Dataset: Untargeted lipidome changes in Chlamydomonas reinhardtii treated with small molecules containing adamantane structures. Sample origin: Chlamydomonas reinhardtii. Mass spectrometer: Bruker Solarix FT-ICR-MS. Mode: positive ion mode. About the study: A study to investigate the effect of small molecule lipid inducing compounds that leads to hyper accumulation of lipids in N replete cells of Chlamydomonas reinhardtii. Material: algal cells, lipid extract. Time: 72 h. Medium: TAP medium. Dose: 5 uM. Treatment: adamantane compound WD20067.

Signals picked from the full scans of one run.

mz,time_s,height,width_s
873.334,1479,1.8e7,30
378.272,1480,4.7e7,3
1742.187,1480,1.2e7,6
872.285,1480,1.2e7,8
872.522,1480,4.2e8,9
1741.916,1480,7.1e7,6
774.577,1480,1.4e7,5
1627.054,1480,1.3e7,14
774.530,1480,1.3e7,8
705.483,1480,1.2e7,15
1743.924,1481,4.2e7,5
1628.057,1482,2.4e7,12
704.532,1482,6.0e7,14
436.305,1482,2.2e7,9
871.717,1482,1.4e7,22
1743.690,1483,3.0e7,5
435.826,1483,2.9e7,11
290.519,1483,2.0e7,12
217.891,1483,1.5e7,14
871.049,1483,1.2e7,23
435.810,1484,2.3e7,7
774.592,1484,2.1e7,7
436.249,1486,6.8e7,29
871.338,1488,8.9e7,18
217.894,1488,1.4e7,6
217.898,1488,1.4e7,13
290.530,1489,7.4e7,14
436.267,1489,6.9e7,25
871.411,1490,1.2e8,6
871.256,1490,1.8e7,9
217.903,1490,1.8e7,15
1742.045,1490,1.9e8,22
1743.464,1490,3.0e7,20
436.749,1490,2.0e7,27
1743.260,1490,1.4e7,16
1742.259,1490,1.3e7,17
290.858,1490,1.2e7,24
1741.746,1491,7.1e7,14
435.813,1491,4.5e7,9
870.909,1491,2.9e7,15
1744.733,1491,2.4e7,3
1741.139,1491,1.9e7,15
290.548,1491,1.9e7,11
871.510,1492,2.2e9,22
435.771,1492,1.9e8,23
435.796,1492,1.2e8,11
290.541,1492,6.0e7,11
1743.715,1492,5.3e7,6
436.298,1492,2.9e7,8
870.982,1492,1.4e7,13
290.875,1492,1.2e7,7
873.475,1492,7.9e7,27
217.891,1493,1.5e7,5
436.766,1493,1.4e7,24
872.553,1494,1.9e8,33
1741.456,1494,3.5e7,21
1744.465,1494,1.2e7,21
872.407,1494,7.4e7,29
871.208,1496,1.3e7,7
874.477,1497,1.7e7,26
872.478,1498,3.5e8,9
290.510,1498,1.3e7,29
435.749,1498,7.4e7,36
873.558,1498,6.2e7,27
290.519,1498,2.6e7,16
217.890,1498,1.6e7,9
1742.902,1499,4.4e7,7
871.661,1500,1.2e7,5
636.543,1501,1.5e7,10
871.404,1502,9.1e7,16
756.530,1504,1.3e7,3
435.777,1505,2.3e7,7
871.615,1505,1.8e7,3
732.534,1506,3.0e7,3
1094.707,1506,1.4e7,9
732.498,1506,1.2e7,7
577.507,1507,1.5e7,17
732.525,1509,4.8e7,3
706.543,1510,4.5e7,18
1207.022,1510,2.7e7,13
612.523,1510,1.6e7,11
612.542,1511,3.1e7,17
650.639,1512,1.4e7,13
1337.997,1514,1.5e7,11
760.558,1514,1.4e7,6
706.449,1514,1.3e7,19
733.564,1515,3.3e7,24
732.534,1516,6.2e7,5
706.520,1516,2.3e7,13
742.522,1518,7.9e7,10
706.496,1518,3.0e7,15
732.537,1520,6.5e7,3
742.414,1520,4.4e7,18
371.240,1520,2.9e7,14
371.254,1520,1.9e7,15
742.501,1520,1.4e8,18
371.261,1520,2.0e7,17
1483.570,1520,1.7e7,14
1483.993,1521,9.9e7,13
759.467,1522,4.5e7,23
743.526,1522,3.6e7,15
742.467,1524,1.3e8,16
742.365,1524,3.0e7,16
1483.774,1524,1.6e7,13
758.577,1524,3.1e8,19
252.865,1524,6.4e7,7
816.560,1524,2.2e7,19
189.646,1524,2.1e7,7
379.325,1524,2.1e7,4
760.469,1524,1.3e7,28
760.582,1525,2.6e7,13
189.651,1525,1.8e7,10
743.500,1526,8.0e7,17
843.591,1526,1.7e7,19
252.847,1526,1.7e7,20
379.268,1526,1.1e8,19
816.603,1526,2.7e7,21
252.853,1526,2.2e7,12
379.284,1528,3.0e8,14
379.784,1528,5.3e7,17
252.859,1528,4.3e7,17
189.654,1528,2.7e7,5
744.498,1528,1.8e7,15
1445.979,1528,1.4e7,14
758.533,1528,3.0e9,9
379.301,1528,1.6e8,9
252.874,1528,1.1e8,9
252.867,1528,9.2e7,8
252.881,1528,4.2e7,11
379.805,1528,2.1e7,11
189.658,1528,1.8e7,9
759.527,1529,3.2e8,18
760.557,1529,4.1e7,18
379.315,1530,1.0e8,11
759.413,1530,6.3e7,23
189.655,1530,2.6e7,4
379.754,1530,1.2e7,23
758.338,1530,3.6e7,15
843.636,1531,2.3e7,25
758.434,1532,6.4e7,7
189.646,1532,2.2e7,6
759.632,1532,1.3e7,10
732.662,1534,1.2e7,5
759.370,1534,1.2e7,6
1490.043,1535,1.3e7,13
183.147,1537,1.6e7,7
183.142,1538,2.1e7,6
733.369,1538,1.4e7,7
366.262,1539,1.2e8,17
183.150,1539,2.4e7,5
244.182,1539,2.2e7,13
244.176,1539,1.8e7,17
1464.051,1539,1.4e7,14
366.276,1540,2.9e8,13
244.194,1540,8.4e7,11
244.188,1540,4.4e7,13
733.613,1540,1.5e7,11
732.520,1540,2.7e9,11
817.580,1540,2.2e7,17
366.306,1541,1.0e8,9
244.207,1541,3.8e7,12
734.542,1542,3.8e7,16
790.585,1542,3.2e7,10
183.150,1542,2.4e7,8
366.795,1542,1.6e7,11
366.292,1542,1.3e8,10
244.201,1542,9.4e7,9
183.153,1542,1.5e7,12
817.624,1543,2.4e7,21
366.776,1544,4.5e7,15
244.521,1544,1.5e7,14
734.514,1544,5.0e7,19
366.232,1544,1.4e7,10
732.561,1546,2.8e8,18
366.762,1546,3.8e7,24
759.582,1546,3.1e7,8
183.142,1546,2.2e7,10
183.146,1546,1.6e7,8
790.549,1546,1.6e7,21
733.461,1549,4.9e7,29
732.622,1550,1.4e7,3
733.564,1550,9.6e7,17
732.458,1553,8.3e7,15
733.539,1554,8.6e7,9
871.542,1555,1.2e7,32
733.521,1561,4.4e7,8
720.538,1567,1.2e7,11
708.522,1576,1.6e7,15
880.685,1578,1.2e7,12
838.662,1578,1.3e7,9
812.562,1580,2.1e7,11
838.593,1580,1.2e7,11
812.612,1580,3.0e7,10
888.732,1581,1.5e7,10
708.560,1582,2.7e7,20
736.583,1584,1.6e7,11
888.657,1585,1.5e7,17
760.480,1586,5.5e7,13
761.596,1586,4.5e7,9
708.510,1588,2.4e7,9
380.779,1588,2.2e7,25
888.714,1588,2.1e7,9
761.482,1589,3.1e7,11
708.542,1589,1.8e7,5
183.644,1589,1.6e7,5
845.658,1589,1.4e7,17
244.864,1590,4.1e7,5
244.859,1590,2.9e7,5
244.848,1590,1.7e7,5
183.650,1590,1.5e7,5
761.538,1590,1.6e8,5
818.627,1590,1.6e7,29
367.285,1591,2.8e8,4
367.270,1591,1.1e8,5
367.316,1591,1.0e8,3
380.290,1591,8.7e7,7
244.868,1591,8.3e7,3
244.873,1591,7.7e7,4
380.278,1591,5.4e7,27
183.654,1591,2.2e7,4
253.538,1591,1.8e7,7
253.534,1591,1.7e7,23
183.658,1591,1.2e7,3
792.563,1591,1.2e7,13
760.591,1592,1.7e8,36
762.576,1592,2.7e7,8
760.494,1592,7.5e7,26
380.263,1592,1.7e7,30
367.334,1593,2.2e7,4
734.694,1593,1.2e7,6
244.884,1594,5.7e7,5
734.388,1594,5.1e7,11
760.472,1594,3.3e7,7
708.534,1594,3.2e7,9
183.664,1594,1.4e7,5
367.250,1594,1.3e7,39
845.634,1594,1.3e7,6
760.426,1595,1.1e8,25
761.594,1595,8.4e7,30
380.315,1595,4.8e7,22
761.400,1595,1.5e7,6
734.330,1595,1.3e7,11
761.529,1596,7.4e7,4
367.823,1596,5.9e7,4
819.587,1596,1.6e7,16
245.183,1596,1.2e7,41
760.562,1597,1.1e9,23
380.298,1597,1.1e8,21
761.497,1597,4.0e7,28
380.333,1597,3.8e7,22
253.551,1597,3.2e7,23
253.543,1597,2.7e7,9
760.355,1597,1.8e7,18
183.661,1598,3.5e7,9
380.818,1598,1.6e7,25
761.636,1598,3.1e7,21
735.528,1599,2.7e8,26
244.879,1600,2.3e8,3
244.886,1600,7.7e7,3
762.569,1600,7.2e7,24
866.690,1600,1.5e7,19
380.835,1600,1.2e7,23
244.863,1601,9.9e7,9
244.871,1602,1.8e8,11
1494.072,1602,7.0e7,17
1469.122,1604,1.3e8,23
1468.683,1604,1.5e7,25
737.573,1604,2.6e7,32
734.548,1605,7.6e9,36
367.290,1605,6.8e8,34
1468.071,1605,2.9e8,16
367.322,1605,2.8e8,31
367.273,1605,2.4e8,31
1469.035,1605,2.0e8,15
244.870,1605,2.0e8,25
244.863,1605,1.1e8,22
792.597,1605,7.9e7,18
183.657,1605,6.5e7,27
1468.325,1605,3.5e7,14
183.649,1605,2.9e7,26
1468.947,1605,2.8e7,9
1467.801,1605,2.6e7,19
183.908,1605,2.5e7,24
183.652,1605,2.5e7,34
1468.777,1605,2.0e7,17
1468.514,1605,1.8e7,16
734.097,1605,1.7e7,14
1467.555,1605,1.7e7,14
183.912,1605,1.4e7,28
183.900,1605,1.3e7,19
367.816,1605,1.3e7,14
183.904,1605,1.2e7,32
367.305,1606,3.2e8,40
244.877,1606,2.5e8,30
819.629,1606,1.0e8,31
244.884,1606,8.4e7,27
183.661,1606,3.9e7,28
735.358,1606,3.5e7,32
733.546,1606,2.5e7,23
183.665,1606,2.3e7,18
792.621,1607,9.6e7,3
793.604,1607,2.9e7,5
245.191,1607,1.6e7,31
820.632,1608,4.1e7,30
820.658,1608,1.8e7,43
819.656,1610,3.1e7,40
766.606,1611,5.2e7,13
756.539,1611,1.5e7,31
767.632,1611,1.2e7,19
734.353,1612,7.5e7,31
734.713,1612,2.1e7,31
183.665,1613,2.1e7,3
734.724,1613,1.2e7,20
736.583,1614,5.5e7,31
819.547,1616,1.2e7,31
792.609,1617,8.6e7,6
894.685,1617,1.4e7,14
760.534,1617,8.7e7,25
183.664,1617,1.9e7,14
792.529,1617,1.4e7,7
894.717,1617,1.2e7,25
734.328,1619,1.2e7,17
793.613,1621,3.7e7,17
868.674,1621,3.5e7,13
868.705,1621,1.9e7,22
734.695,1621,1.8e7,13
842.667,1622,3.6e7,12
367.314,1623,3.6e7,18
245.201,1623,3.2e7,3
367.266,1623,2.8e7,15
244.859,1623,1.3e7,10
367.281,1624,7.0e7,13
734.389,1624,5.7e7,19
245.193,1624,2.0e7,13
244.866,1624,2.0e7,6
245.215,1624,1.3e7,8
843.679,1625,1.6e7,7
870.704,1625,1.5e7,9
735.587,1625,1.5e8,47
735.647,1625,2.7e7,31
842.632,1627,1.5e7,13
244.871,1627,1.9e7,10
183.659,1628,2.2e7,3
735.676,1629,1.3e7,4
736.529,1629,6.4e7,13
183.654,1630,2.6e7,5
183.658,1630,2.0e7,6
367.292,1631,4.2e7,5
183.650,1631,1.4e7,5
819.637,1631,2.9e7,19
380.288,1632,1.2e7,12
183.654,1633,2.5e7,2
367.328,1633,2.2e7,5
244.879,1633,3.7e7,4
819.593,1633,2.4e7,31
760.592,1634,3.5e7,27
244.879,1634,2.3e7,23
792.563,1634,2.0e7,33
183.646,1635,1.9e7,7
244.849,1635,1.5e7,5
896.659,1635,1.3e7,25
844.690,1635,1.2e7,17
734.436,1636,1.1e8,8
244.863,1636,3.8e7,9
870.699,1636,3.8e7,11
896.714,1636,1.5e7,13
736.478,1636,1.4e7,21
367.251,1636,1.3e7,9
734.403,1637,2.1e7,5
760.479,1637,2.0e7,27
870.651,1640,3.2e7,16
367.293,1641,2.2e7,7
870.584,1641,1.7e7,14
244.868,1641,1.4e7,7
734.574,1641,2.3e8,11
870.726,1642,3.2e7,9
367.286,1643,4.3e7,8
896.739,1645,1.4e7,13
898.756,1652,1.2e7,19
391.329,1653,2.3e7,7
872.741,1655,7.3e7,15
846.724,1655,2.0e7,14
436.345,1655,1.7e7,19
846.656,1655,1.5e7,17
872.709,1656,2.8e7,6
872.600,1657,2.9e7,19
782.676,1659,1.9e8,12
872.665,1659,5.2e7,19
874.750,1659,1.5e7,13
872.543,1659,1.3e7,22
784.684,1661,2.9e7,25
850.759,1661,5.3e7,12
1638.377,1661,1.2e7,13
783.705,1662,9.0e7,17
783.682,1663,1.0e8,9
782.587,1664,7.0e7,18
391.329,1664,6.3e7,15
851.689,1664,3.1e7,15
391.357,1664,1.2e7,5
782.640,1665,1.9e8,8
